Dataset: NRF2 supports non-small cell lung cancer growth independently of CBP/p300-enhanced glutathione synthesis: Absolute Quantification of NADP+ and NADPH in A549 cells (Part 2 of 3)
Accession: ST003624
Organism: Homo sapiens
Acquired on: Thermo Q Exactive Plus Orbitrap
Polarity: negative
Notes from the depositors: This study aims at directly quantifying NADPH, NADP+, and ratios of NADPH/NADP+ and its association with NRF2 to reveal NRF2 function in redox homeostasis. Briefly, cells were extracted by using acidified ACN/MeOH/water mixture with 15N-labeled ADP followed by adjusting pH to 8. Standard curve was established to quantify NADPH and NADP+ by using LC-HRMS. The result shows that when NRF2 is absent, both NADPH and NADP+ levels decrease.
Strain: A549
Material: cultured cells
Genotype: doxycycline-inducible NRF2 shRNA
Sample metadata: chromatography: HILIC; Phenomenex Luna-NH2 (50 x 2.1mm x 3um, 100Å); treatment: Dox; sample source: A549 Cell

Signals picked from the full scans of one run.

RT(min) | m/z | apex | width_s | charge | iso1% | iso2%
4.41 | 61.989 | 9.3e5 | 3 | - | - | -
4.41 | 76.970 | 3.3e5 | 4 | - | - | -
4.41 | 132.982 | 3.2e5 | 11 | - | - | -
4.41 | 60.017 | 1.6e6 | 1 | - | - | -
4.44 | 60.017 | 1.8e6 | 4 | - | - | -
4.44 | 78.959 | 4.6e5 | 4 | - | - | -
4.44 | 73.030 | 3.9e5 | 6 | - | - | -
4.44 | 172.964 | 7.1e4 | 57 | - | - | -
4.45 | 94.981 | 1.2e6 | 3 | - | - | -
4.45 | 60.017 | 1.8e6 | 3 | 1 | 1 | -
4.46 | 175.043 | 1.2e6 | 8 | - | - | -
4.46 | 132.982 | 3.1e5 | 3 | - | - | -
4.46 | 61.021 | 7.1e4 | 10 | - | - | -
4.47 | 336.899 | 2.5e5 | 302 | - | - | -
4.47 | 276.932 | 1.2e5 | 243 | - | - | -
4.47 | 311.902 | 1.0e5 | 225 | - | - | -
4.48 | 82.954 | 2.3e5 | 2 | - | - | -
4.49 | 73.030 | 4.1e5 | 3 | - | - | -
4.49 | 60.017 | 1.9e6 | 2 | - | - | -
4.50 | 427.026 | 8.7e4 | 4 | - | - | -
4.52 | 96.970 | 3.9e5 | 2 | - | - | -
4.52 | 448.005 | 1.3e5 | 4 | - | - | -
4.52 | 426.023 | 7.9e5 | 4 | - | - | -
4.52 | 431.008 | 2.8e5 | 4 | 1 | 11 | -
4.52 | 83.025 | 1.8e5 | 4 | - | - | -
4.53 | 60.017 | 1.8e6 | 6 | - | - | -
4.53 | 175.043 | 1.2e6 | 2 | - | - | -
4.53 | 94.981 | 1.2e6 | 7 | - | - | -
4.54 | 82.954 | 2.2e5 | 1 | - | - | -
4.54 | 172.951 | 1.0e5 | 21 | - | - | -
4.55 | 96.970 | 3.8e5 | 2 | - | - | -
4.55 | 380.016 | 8.5e4 | 3 | - | - | -
4.56 | 155.947 | 1.8e6 | 3 | - | - | -
4.57 | 328.047 | 6.3e5 | 4 | 1 | 15 | 2
4.57 | 284.057 | 7.4e4 | 4 | - | - | -
4.58 | 96.970 | 3.9e5 | 2 | - | - | -
4.58 | 73.030 | 3.8e5 | 2 | - | - | -
4.58 | 116.929 | 2.0e5 | 10 | - | - | -
4.60 | 96.970 | 3.5e5 | 1 | - | - | -
4.61 | 338.989 | 8.4e5 | 4 | 1 | 7 | 2
4.61 | 78.959 | 3.9e5 | 2 | - | - | -
4.62 | 60.017 | 1.6e6 | 1 | - | - | -
4.62 | 360.970 | 1.2e5 | 4 | - | - | -
4.62 | 132.982 | 3.2e5 | 2 | - | - | -
4.62 | 172.952 | 1.1e5 | 3 | - | - | -
4.63 | 110.025 | 1.0e5 | 3 | - | - | -
4.64 | 96.970 | 3.5e5 | 3 | - | - | -
4.64 | 76.970 | 3.2e5 | 13 | - | - | -
4.64 | 156.991 | 3.1e5 | 145 | - | - | -
4.64 | 172.966 | 8.3e4 | 27 | - | - | -
4.65 | 155.947 | 1.8e6 | 5 | - | - | -
4.65 | 156.944 | 1.3e6 | 6 | - | - | -
4.65 | 82.954 | 2.1e5 | 5 | - | - | -
4.66 | 175.043 | 1.2e6 | 4 | - | - | -
4.66 | 94.981 | 1.1e6 | 7 | - | - | -
4.66 | 73.030 | 4.0e5 | 14 | - | - | -
4.66 | 110.025 | 1.9e5 | 2 | - | - | -
4.67 | 96.970 | 3.4e5 | 6 | - | - | -
4.68 | 60.017 | 1.7e6 | 1 | - | - | -
4.68 | 155.947 | 1.6e6 | 1 | - | - | -
4.68 | 175.043 | 1.1e6 | 1 | - | - | -
4.68 | 343.047 | 7.3e5 | 7 | 1 | 20 | 3
4.68 | 141.012 | 2.5e5 | 12 | - | - | -
4.68 | 299.056 | 1.0e5 | 5 | 1 | 16 | -
4.71 | 89.025 | 1.9e5 | 22 | - | - | -
4.71 | 172.951 | 1.0e5 | 18 | - | - | -
4.72 | 175.043 | 1.2e6 | 7 | - | - | -
4.72 | 418.031 | 4.4e5 | 4 | 1 | 16 | -
4.72 | 116.929 | 2.2e5 | 27 | - | - | -
4.72 | 386.009 | 1.1e5 | 4 | 1 | 15 | -
4.72 | 172.952 | 9.5e4 | 7 | - | - | -
4.72 | 461.994 | 7.3e4 | 3 | - | - | -
4.72 | 216.052 | 7.3e4 | 3 | - | - | -
4.73 | 155.947 | 1.9e6 | 6 | - | - | -
4.73 | 110.025 | 1.5e6 | 3 | 1 | 5 | -
4.73 | 240.052 | 1.4e6 | 4 | 1 | 11 | -
4.73 | 156.944 | 1.3e6 | 3 | - | - | -
4.73 | 284.041 | 6.1e5 | 4 | 1 | 13 | 3
4.73 | 196.062 | 3.4e5 | 4 | 1 | 10 | -
4.73 | 364.027 | 2.9e5 | 4 | 1 | 16 | -
4.73 | 440.013 | 2.2e5 | 4 | 1 | 14 | -
4.73 | 424.048 | 8.5e4 | 4 | 1 | 18 | -
4.73 | 157.944 | 8.2e4 | 241 | - | - | -
4.73 | 94.981 | 1.2e6 | 2 | - | - | -
4.73 | 82.954 | 2.1e5 | 2 | - | - | -
4.73 | 128.036 | 1.6e5 | 4 | - | - | -
4.74 | 60.017 | 1.9e6 | 4 | - | - | -
4.75 | 78.959 | 3.5e5 | 3 | - | - | -
4.75 | 142.021 | 1.4e6 | 5 | - | - | -
4.77 | 60.017 | 1.7e6 | 2 | 1 | 3 | -
4.77 | 156.944 | 1.3e6 | 11 | - | - | -
4.77 | 96.970 | 3.1e5 | 1 | - | - | -
4.78 | 76.970 | 3.1e5 | 1 | - | - | -
4.78 | 99.007 | 2.4e5 | 14 | - | - | -
4.78 | 83.025 | 1.9e5 | 15 | - | - | -
4.79 | 94.981 | 1.1e6 | 9 | - | - | -
4.79 | 225.004 | 2.9e5 | 4 | - | - | -
4.79 | 93.035 | 8.9e4 | 5 | - | - | -
4.79 | 61.021 | 6.5e4 | 6 | - | - | -
4.79 | 337.898 | 6.2e4 | 123 | - | - | -
